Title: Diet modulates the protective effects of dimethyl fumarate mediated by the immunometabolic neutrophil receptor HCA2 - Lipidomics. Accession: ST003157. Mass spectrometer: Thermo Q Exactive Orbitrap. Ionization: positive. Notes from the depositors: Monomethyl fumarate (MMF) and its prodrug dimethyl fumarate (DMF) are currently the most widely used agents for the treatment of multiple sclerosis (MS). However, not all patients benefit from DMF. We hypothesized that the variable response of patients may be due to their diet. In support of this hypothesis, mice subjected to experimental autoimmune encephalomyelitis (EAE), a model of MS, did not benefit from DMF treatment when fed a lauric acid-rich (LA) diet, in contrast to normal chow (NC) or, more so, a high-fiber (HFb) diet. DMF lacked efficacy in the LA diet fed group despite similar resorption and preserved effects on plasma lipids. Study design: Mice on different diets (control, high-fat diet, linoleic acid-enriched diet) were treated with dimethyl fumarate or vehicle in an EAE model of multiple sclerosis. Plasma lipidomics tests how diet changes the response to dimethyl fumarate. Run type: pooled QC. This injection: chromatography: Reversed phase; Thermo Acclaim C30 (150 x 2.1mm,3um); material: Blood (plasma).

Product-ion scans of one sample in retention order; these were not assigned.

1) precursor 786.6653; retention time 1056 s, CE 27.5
599.504(2)
489.396(6)
395.353(5)
339.290(6)
184.074(100)
135.118(3)
123.117(2)
109.102(2)
97.102(2)
95.086(5)
91.952(7)
86.097(2)
81.070(5)
69.070(3)

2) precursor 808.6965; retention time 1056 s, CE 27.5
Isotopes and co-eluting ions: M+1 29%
502.531(6)
264.295(7)
264.269(100)
252.271(14)
250.255(13)
206.757(6)
184.074(49)
184.003(5)
146.982(7)
91.951(23)

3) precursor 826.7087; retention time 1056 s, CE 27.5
417.811(22)
409.772(22)
264.270(72)
184.074(33)
179.149(21)
169.010(19)
96.918(22)
91.963(21)
91.952(100)

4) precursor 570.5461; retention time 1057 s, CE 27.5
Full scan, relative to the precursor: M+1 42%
419.873(34)
260.733(33)
213.057(34)
173.073(32)
164.954(37)
161.210(31)
128.077(27)
95.086(47)
91.952(100)
81.070(36)
71.086(32)
67.055(28)
57.070(62)

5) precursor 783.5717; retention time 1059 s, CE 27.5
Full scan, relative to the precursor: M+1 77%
715.586(30)
184.074(100)
97.253(9)
96.224(9)
95.740(9)
91.953(28)
75.602(8)
74.110(10)
72.209(8)
66.562(8)
65.782(8)
55.742(8)
55.087(8)

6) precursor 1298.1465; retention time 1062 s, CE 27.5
1000.211(13)
795.548(14)
689.573(100)
631.565(53)
489.392(22)
467.410(14)
461.357(14)
300.755(14)
138.845(12)
91.953(82)

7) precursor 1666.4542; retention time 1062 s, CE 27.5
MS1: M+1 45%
631.629(100)
359.029(85)
355.076(81)
350.078(78)
288.885(69)
259.386(72)
237.428(75)
194.214(54)
191.470(56)
167.893(62)
166.020(55)
161.615(47)
133.789(61)
122.873(55)

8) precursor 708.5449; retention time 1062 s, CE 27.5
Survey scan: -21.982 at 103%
477.312(36)
410.473(35)
141.089(40)
91.955(78)
91.949(100)
79.921(26)

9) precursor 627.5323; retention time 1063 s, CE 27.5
524.138(30)
487.253(32)
300.310(32)
261.063(33)
180.190(28)
159.161(33)
95.086(31)
91.953(100)
81.070(51)
71.086(44)
57.070(48)

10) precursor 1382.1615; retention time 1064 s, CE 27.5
715.587(100)
689.571(46)
543.440(6)
521.457(5)
515.409(10)
493.427(8)
489.394(7)
467.411(7)
461.361(6)
439.379(6)
433.329(6)
411.348(7)
183.174(3)
109.102(2)

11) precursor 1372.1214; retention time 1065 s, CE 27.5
910.477(100)
798.222(87)
711.612(80)
616.261(83)
378.859(81)
160.953(97)

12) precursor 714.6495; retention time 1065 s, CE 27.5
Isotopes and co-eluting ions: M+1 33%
550.867(19)
346.752(17)
273.180(18)
245.271(16)
120.156(15)
91.949(100)
83.023(12)
70.024(15)
53.986(14)

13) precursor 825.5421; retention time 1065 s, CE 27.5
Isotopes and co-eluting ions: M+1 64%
729.396(65)
666.039(59)
646.745(57)
581.171(55)
578.266(72)
206.177(47)
184.074(46)
91.954(68)
91.949(100)
74.937(44)

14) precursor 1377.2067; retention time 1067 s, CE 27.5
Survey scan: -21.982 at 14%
628.560(29)
521.455(50)
493.427(76)
467.408(100)
439.379(81)
411.346(78)
357.160(27)
109.101(29)

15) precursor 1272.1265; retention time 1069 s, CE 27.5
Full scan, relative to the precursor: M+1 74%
1201.098(8)
1061.064(9)
899.461(9)
689.572(100)
605.551(40)
557.337(8)
528.654(9)
390.822(7)
222.039(9)
91.954(16)
91.948(17)

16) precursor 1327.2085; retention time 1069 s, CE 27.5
1196.764(13)
798.975(11)
689.566(29)
660.632(100)
339.653(11)
256.283(11)
91.955(12)
91.950(22)

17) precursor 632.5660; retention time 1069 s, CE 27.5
632.565(7)
614.616(1)
368.392(2)
282.280(15)
264.299(2)
264.269(100)
252.270(12)
250.255(1)
95.086(1)
91.955(2)
91.949(2)
82.065(1)
60.045(1)

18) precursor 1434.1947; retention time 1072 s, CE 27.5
1075.141(8)
741.604(100)
741.483(7)
715.585(39)
541.424(18)
522.476(6)
519.437(14)
515.407(7)
461.361(9)
439.379(11)
295.779(5)

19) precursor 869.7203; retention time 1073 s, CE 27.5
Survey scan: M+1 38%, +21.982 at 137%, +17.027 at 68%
869.712(72)
695.553(46)
343.892(40)
321.241(39)
277.220(44)
271.136(40)
217.997(41)
206.129(39)
184.074(68)
179.144(100)
135.119(38)
91.955(46)
91.950(65)
81.889(40)

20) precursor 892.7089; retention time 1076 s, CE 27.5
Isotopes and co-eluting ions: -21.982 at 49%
892.709(100)
612.471(14)
367.679(14)
345.961(12)
324.876(12)
317.210(32)
250.841(12)
184.074(20)
131.145(12)
129.854(12)
91.953(24)

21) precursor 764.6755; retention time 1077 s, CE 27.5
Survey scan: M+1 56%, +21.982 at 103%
242.597(22)
208.662(22)
137.898(23)
100.647(25)
91.950(100)
86.771(21)
69.655(20)
53.821(19)

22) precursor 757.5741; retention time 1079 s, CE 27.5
672.628(100)
520.155(50)
456.398(47)
302.113(47)
264.965(45)
242.748(42)
235.150(50)
231.920(40)
207.957(46)
184.075(45)
153.877(46)
91.954(88)
91.948(88)
68.941(38)

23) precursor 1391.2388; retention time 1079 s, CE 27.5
1012.718(2)
841.052(2)
757.082(2)
741.738(3)
741.603(69)
673.631(2)
672.629(100)
547.478(2)
541.425(8)
519.441(7)
483.011(2)
461.362(4)
439.380(5)
148.146(2)

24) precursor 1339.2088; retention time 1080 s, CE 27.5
1046.155(12)
689.566(16)
673.633(69)
672.629(100)
466.548(11)
383.376(10)
300.258(11)
205.827(11)

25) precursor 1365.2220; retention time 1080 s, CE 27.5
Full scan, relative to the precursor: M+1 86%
715.581(25)
672.627(100)
497.007(6)

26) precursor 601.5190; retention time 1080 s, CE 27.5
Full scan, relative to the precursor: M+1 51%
601.522(49)
410.355(33)
279.041(32)
222.924(33)
123.117(30)
97.006(32)
95.086(65)
93.070(30)
91.952(100)
83.086(55)
81.070(69)
69.070(36)
67.055(56)

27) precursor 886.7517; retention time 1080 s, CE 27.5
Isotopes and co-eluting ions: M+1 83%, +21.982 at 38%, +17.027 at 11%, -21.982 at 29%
762.962(33)
703.946(38)
647.789(34)
329.179(33)
184.074(76)
177.816(37)
166.016(29)
91.953(100)
61.923(27)

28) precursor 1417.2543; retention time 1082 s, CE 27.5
767.615(100)
672.631(94)
497.896(12)
299.814(13)

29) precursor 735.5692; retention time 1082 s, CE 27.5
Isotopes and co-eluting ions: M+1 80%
735.566(90)
666.225(21)
454.472(20)
439.847(22)
401.824(22)
367.226(100)
349.215(96)
98.916(24)
91.950(59)

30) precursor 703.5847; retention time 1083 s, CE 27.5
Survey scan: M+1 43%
703.592(69)
461.360(35)
302.967(34)
299.751(35)
212.192(32)
184.075(59)
91.953(100)
91.947(65)
65.956(30)

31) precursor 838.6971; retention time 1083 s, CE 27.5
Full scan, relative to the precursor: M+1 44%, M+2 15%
741.196(41)
655.622(40)
651.546(36)
473.249(45)
256.061(41)
226.953(58)
225.761(33)
184.075(57)
95.086(40)
91.953(100)
78.051(38)
71.086(42)

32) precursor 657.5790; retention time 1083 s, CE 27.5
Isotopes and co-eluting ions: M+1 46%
657.579(100)
621.028(9)
601.158(9)
511.124(10)
510.740(9)
141.080(7)
93.109(8)
91.952(28)
73.064(8)
60.919(7)

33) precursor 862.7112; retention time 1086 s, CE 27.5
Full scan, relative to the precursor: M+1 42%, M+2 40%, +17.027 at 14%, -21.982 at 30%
862.714(100)
666.961(10)
571.749(10)
377.400(8)
354.144(9)
161.814(8)
154.956(8)
139.022(10)
122.121(9)
114.938(7)
102.904(9)
91.955(20)
91.949(23)

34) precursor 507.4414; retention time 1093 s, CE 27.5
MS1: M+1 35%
507.443(75)
371.165(66)
160.948(46)
109.102(87)
97.102(51)
95.086(93)
91.954(84)
91.948(100)
81.070(56)
71.086(48)
60.957(40)
57.071(56)

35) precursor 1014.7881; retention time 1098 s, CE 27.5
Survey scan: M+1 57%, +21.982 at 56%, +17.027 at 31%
997.492(8)
663.920(8)
608.614(8)
322.658(8)
310.311(54)
282.280(100)
184.074(10)
91.950(26)

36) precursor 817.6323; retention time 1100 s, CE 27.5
804.316(19)
679.111(20)
589.421(21)
489.397(23)
467.411(54)
422.100(18)
351.233(23)
243.925(16)
185.078(14)
184.074(100)
183.114(14)
96.089(16)
91.949(56)
85.101(16)

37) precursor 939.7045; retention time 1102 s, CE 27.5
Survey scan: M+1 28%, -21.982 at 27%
939.708(53)
659.472(10)
645.479(10)
635.468(29)
509.113(6)
317.210(100)
199.925(6)
133.990(6)
91.951(19)
75.038(6)

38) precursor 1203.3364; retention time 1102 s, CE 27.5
429.091(18)
360.031(35)
359.030(72)
356.069(17)
355.070(54)
300.064(27)
299.063(100)
285.011(23)
240.097(29)
239.096(83)
225.043(62)
167.056(59)
91.950(32)
91.058(44)

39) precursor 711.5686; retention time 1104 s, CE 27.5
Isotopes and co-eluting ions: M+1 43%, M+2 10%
711.571(71)
343.225(100)
337.343(20)
325.215(34)
91.954(48)
91.948(30)

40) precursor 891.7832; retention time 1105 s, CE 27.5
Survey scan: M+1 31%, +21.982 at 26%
527.941(61)
171.901(54)
159.015(49)
121.102(53)
109.102(58)
107.085(64)
95.086(64)
91.954(99)
91.948(100)
85.087(49)
81.070(67)
67.055(47)

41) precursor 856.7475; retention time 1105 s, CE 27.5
856.738(4)
726.654(3)
722.888(4)
578.525(3)
463.466(3)
424.107(3)
261.222(4)
184.074(100)
107.086(3)
95.086(6)
91.954(5)
91.948(6)
71.086(3)
60.056(3)

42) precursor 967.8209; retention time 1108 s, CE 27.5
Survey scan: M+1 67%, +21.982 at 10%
751.300(2)
513.089(2)
315.114(2)
272.270(2)
267.263(2)
184.074(100)
181.965(2)
125.001(3)
91.952(8)
86.097(6)
81.939(1)

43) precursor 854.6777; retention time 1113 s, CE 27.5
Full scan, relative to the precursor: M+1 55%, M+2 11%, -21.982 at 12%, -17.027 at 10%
547.700(21)
287.036(20)
250.911(21)
91.950(100)
60.056(29)

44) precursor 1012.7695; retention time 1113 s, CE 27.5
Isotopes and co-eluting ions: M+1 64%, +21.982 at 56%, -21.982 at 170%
633.521(41)
625.997(34)
545.589(29)
483.953(28)
402.240(63)
388.954(26)
120.967(73)
102.125(25)
96.105(24)
95.036(23)
91.951(100)
83.076(22)

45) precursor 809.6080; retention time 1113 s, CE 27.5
534.489(28)
423.808(30)
184.074(33)
162.908(31)
137.869(27)
104.072(23)
91.952(100)

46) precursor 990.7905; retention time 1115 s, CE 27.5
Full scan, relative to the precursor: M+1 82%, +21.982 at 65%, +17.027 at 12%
807.743(7)
792.767(5)
770.865(5)
426.790(4)
376.885(4)
353.795(4)
310.313(23)
282.310(7)
282.280(100)
214.060(4)
156.802(4)
97.946(3)
91.954(11)
91.948(6)

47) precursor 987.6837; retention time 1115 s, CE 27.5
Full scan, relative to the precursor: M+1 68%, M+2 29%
453.094(21)
253.111(20)
213.209(23)
91.952(100)

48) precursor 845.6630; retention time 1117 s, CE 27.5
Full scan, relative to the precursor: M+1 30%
845.665(100)
826.341(29)
565.429(28)
519.499(24)
452.170(27)
184.075(44)
109.102(25)
94.928(23)
91.949(81)

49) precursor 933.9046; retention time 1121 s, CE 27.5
829.217(15)
591.581(60)
563.552(39)
310.312(67)
282.279(100)
91.949(50)

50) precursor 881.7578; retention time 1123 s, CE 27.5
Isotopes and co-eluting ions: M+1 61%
881.752(57)
705.017(44)
645.548(43)
597.486(38)
184.075(67)
135.003(44)
101.011(36)
95.086(34)
91.953(100)
83.086(36)
81.070(35)
63.914(37)

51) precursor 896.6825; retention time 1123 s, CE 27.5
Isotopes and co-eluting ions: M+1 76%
625.910(30)
390.105(30)
328.929(31)
310.129(29)
220.186(26)
91.949(100)
77.918(21)
65.956(21)

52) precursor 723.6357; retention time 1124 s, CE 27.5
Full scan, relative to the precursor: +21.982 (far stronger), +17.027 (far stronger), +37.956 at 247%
678.396(55)
586.680(60)
551.328(67)
523.468(74)
278.292(57)
95.086(95)
91.954(100)
91.949(93)
85.101(63)
81.070(49)
74.019(49)
57.070(72)
56.013(42)

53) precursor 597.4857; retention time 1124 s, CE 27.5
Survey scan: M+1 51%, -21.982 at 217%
541.420(56)
267.268(44)
121.101(61)
97.078(45)
95.086(60)
91.953(100)
81.070(64)
67.055(50)

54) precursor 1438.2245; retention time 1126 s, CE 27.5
744.623(2)
743.618(100)
717.603(47)
543.441(15)
521.458(11)
517.424(6)
515.410(2)
495.443(6)
489.394(3)
467.411(4)
461.362(11)
439.380(11)
183.175(4)
109.102(2)

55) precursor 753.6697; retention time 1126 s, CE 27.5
214.817(39)
184.074(75)
91.955(73)
91.949(100)

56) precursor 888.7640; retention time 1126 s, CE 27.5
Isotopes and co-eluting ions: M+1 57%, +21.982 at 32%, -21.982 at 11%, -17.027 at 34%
615.493(62)
575.505(88)
261.220(39)
184.074(47)
147.118(41)
135.118(42)
121.102(44)
109.101(64)
107.086(38)
95.086(88)
91.954(73)
91.948(51)
81.070(100)
67.055(49)

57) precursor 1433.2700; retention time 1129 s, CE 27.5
769.623(11)
523.472(11)
521.458(79)
495.443(62)
493.423(11)
467.411(34)
465.396(8)
439.380(100)
411.351(9)
239.237(6)
211.207(7)
183.175(24)
123.117(7)
109.102(21)

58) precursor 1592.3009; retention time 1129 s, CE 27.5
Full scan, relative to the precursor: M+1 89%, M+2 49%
897.696(100)
871.689(9)
845.667(15)
619.476(10)
557.297(8)
540.332(9)
348.139(8)
225.520(7)
162.020(6)
145.789(5)
111.050(5)

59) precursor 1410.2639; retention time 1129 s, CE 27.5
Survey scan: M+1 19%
497.452(71)
496.443(100)
495.436(51)
439.376(57)
381.235(48)
335.818(54)

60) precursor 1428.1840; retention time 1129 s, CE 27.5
396.383(100)
252.277(90)
207.176(90)
144.900(83)

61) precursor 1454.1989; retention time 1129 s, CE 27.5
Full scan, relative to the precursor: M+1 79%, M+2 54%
1400.674(100)
1202.916(72)
1065.445(77)
1032.073(82)
1001.356(75)
943.165(81)
898.508(79)
475.177(71)
323.165(81)
301.226(74)
188.835(76)
144.137(70)
130.065(66)

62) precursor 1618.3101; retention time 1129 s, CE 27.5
1051.879(36)
942.937(31)
897.706(100)
619.481(50)
146.901(19)
126.059(16)
121.372(14)

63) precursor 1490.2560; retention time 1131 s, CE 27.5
795.649(36)
769.634(100)
743.619(49)
717.597(4)
569.459(6)
547.470(5)
543.440(7)
541.422(9)
521.457(3)
519.441(7)
493.421(4)
489.393(7)
467.409(6)
461.362(5)

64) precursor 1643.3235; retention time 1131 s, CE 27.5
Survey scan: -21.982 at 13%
1491.443(13)
1405.317(14)
1152.543(18)
948.719(100)
947.710(91)
645.487(18)
644.480(16)
623.639(12)
564.771(12)
361.792(11)
320.857(10)
275.376(11)
205.874(9)
135.357(7)

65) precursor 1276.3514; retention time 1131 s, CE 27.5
927.903(26)
874.227(30)
803.530(28)
451.745(25)
359.029(100)
355.072(61)
299.062(94)
244.102(25)
239.096(94)
225.044(51)
150.999(26)
91.954(49)
91.948(58)
91.057(27)

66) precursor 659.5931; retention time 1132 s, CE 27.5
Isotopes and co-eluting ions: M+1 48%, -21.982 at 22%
659.591(100)
515.136(9)
420.098(9)
221.244(9)
91.951(39)

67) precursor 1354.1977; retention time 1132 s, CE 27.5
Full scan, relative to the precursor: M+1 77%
1216.713(35)
743.611(91)
717.596(100)
659.585(48)
439.382(31)
253.042(32)
208.216(30)

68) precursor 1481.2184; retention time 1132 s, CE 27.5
1212.238(96)
535.905(99)
167.472(100)
118.969(98)

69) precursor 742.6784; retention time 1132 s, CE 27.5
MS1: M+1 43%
425.849(39)
416.904(36)
411.085(40)
368.022(39)
247.059(34)
234.863(34)
167.117(35)
146.098(34)
142.957(40)
91.955(93)
91.949(100)

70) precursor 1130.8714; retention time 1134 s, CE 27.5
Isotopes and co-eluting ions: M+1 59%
313.781(10)
184.074(100)
169.794(10)
91.949(33)

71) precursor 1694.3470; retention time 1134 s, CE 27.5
970.244(8)
950.183(9)
947.715(100)
869.185(8)
769.632(10)
669.484(8)
643.471(8)
621.492(7)
619.476(10)
516.574(7)
505.072(8)
436.411(7)
425.415(8)
275.328(6)

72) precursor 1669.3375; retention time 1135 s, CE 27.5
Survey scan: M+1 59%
948.720(100)
947.718(96)
450.066(41)
262.879(46)
172.361(34)
124.175(29)
115.988(34)

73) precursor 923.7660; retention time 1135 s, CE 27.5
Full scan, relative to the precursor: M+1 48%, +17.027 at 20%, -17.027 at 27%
923.772(100)
797.218(11)
761.609(12)
752.965(11)
645.681(12)
641.511(28)
518.693(11)
371.855(10)
321.241(14)
201.762(11)
91.954(29)
91.948(24)
80.999(10)
71.013(8)

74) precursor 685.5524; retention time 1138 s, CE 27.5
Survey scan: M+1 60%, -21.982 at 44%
685.554(35)
464.314(9)
404.972(8)
355.228(9)
350.998(8)
324.249(9)
317.209(100)
91.954(28)

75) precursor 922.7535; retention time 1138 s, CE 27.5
922.751(100)
640.499(22)
639.502(11)
383.745(9)
319.225(13)
311.815(12)
184.074(13)
91.953(39)

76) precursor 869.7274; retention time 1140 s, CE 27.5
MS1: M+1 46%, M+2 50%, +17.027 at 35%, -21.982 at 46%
869.716(100)
319.225(39)
147.101(30)
95.086(28)
91.951(42)
81.070(30)

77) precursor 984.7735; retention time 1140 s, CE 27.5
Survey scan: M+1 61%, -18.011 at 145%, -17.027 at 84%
511.539(32)
201.928(28)
120.029(29)
91.954(100)
91.948(69)

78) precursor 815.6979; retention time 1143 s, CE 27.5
752.341(6)
519.447(10)
488.676(7)
422.103(6)
363.653(6)
347.227(7)
245.230(7)
184.074(100)
91.951(16)
67.055(6)

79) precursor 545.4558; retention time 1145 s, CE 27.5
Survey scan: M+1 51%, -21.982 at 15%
397.191(45)
210.077(38)
164.060(42)
95.086(56)
91.955(75)
91.950(100)
88.991(36)
81.070(53)
67.055(45)

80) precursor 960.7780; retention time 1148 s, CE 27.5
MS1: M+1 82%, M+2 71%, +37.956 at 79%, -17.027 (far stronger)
839.128(39)
828.742(33)
500.361(33)
397.904(35)
226.153(26)
117.049(23)
91.950(100)

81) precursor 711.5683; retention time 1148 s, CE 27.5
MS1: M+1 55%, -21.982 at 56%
711.570(66)
563.754(22)
343.227(100)
132.013(22)
100.870(19)
91.954(44)
91.948(62)
51.964(17)

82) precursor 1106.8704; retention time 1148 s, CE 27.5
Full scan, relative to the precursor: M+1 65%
641.085(12)
499.849(10)
456.540(11)
439.320(10)
363.772(10)
297.985(10)
184.074(100)
120.976(9)
101.998(9)
91.951(28)

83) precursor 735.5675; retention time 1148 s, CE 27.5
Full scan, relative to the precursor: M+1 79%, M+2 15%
735.570(44)
613.721(11)
367.225(100)
249.172(8)
227.228(8)
202.015(8)
184.073(11)
165.900(9)
91.951(34)

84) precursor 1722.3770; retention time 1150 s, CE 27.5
1597.404(29)
924.713(64)
923.700(100)
822.656(30)
821.673(36)
372.314(19)
257.807(17)
234.896(15)
226.341(18)
207.592(16)
126.516(13)

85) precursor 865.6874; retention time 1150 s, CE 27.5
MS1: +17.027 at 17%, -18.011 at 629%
865.690(100)
740.858(25)
406.930(20)
386.785(23)
383.867(21)
317.211(22)
207.815(21)
109.101(19)
91.954(25)
91.949(35)
81.029(19)

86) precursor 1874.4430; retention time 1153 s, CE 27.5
1528.718(7)
974.733(41)
973.727(100)
924.721(23)
923.715(61)
693.490(10)
669.486(22)
661.518(5)
647.509(10)
645.491(28)
619.475(6)
403.107(5)
342.003(5)
337.273(9)

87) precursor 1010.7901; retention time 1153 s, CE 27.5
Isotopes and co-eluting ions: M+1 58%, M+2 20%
904.004(12)
508.807(11)
224.916(11)
113.142(12)
102.879(10)
100.022(10)
91.950(100)

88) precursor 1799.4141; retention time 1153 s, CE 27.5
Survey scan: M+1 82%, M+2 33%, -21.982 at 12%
1725.113(39)
1625.019(37)
1608.178(42)
1471.810(40)
974.729(70)
973.731(100)
923.725(41)
898.707(39)
897.696(60)
718.158(37)
683.045(37)
588.973(32)
380.707(32)
244.704(27)

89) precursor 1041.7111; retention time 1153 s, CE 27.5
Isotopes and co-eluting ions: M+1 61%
973.722(98)
669.482(22)
645.486(21)
600.244(29)
514.749(21)
124.864(18)
120.009(17)
109.015(16)
91.951(100)

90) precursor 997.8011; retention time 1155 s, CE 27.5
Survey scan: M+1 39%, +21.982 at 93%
499.976(14)
221.138(13)
154.956(14)
91.954(100)
91.947(24)
79.972(11)
76.984(11)

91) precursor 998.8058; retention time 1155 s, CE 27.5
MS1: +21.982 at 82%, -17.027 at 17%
583.656(31)
434.735(30)
323.384(33)
219.175(45)
185.161(29)
181.142(30)
159.813(32)
91.954(100)
85.901(38)
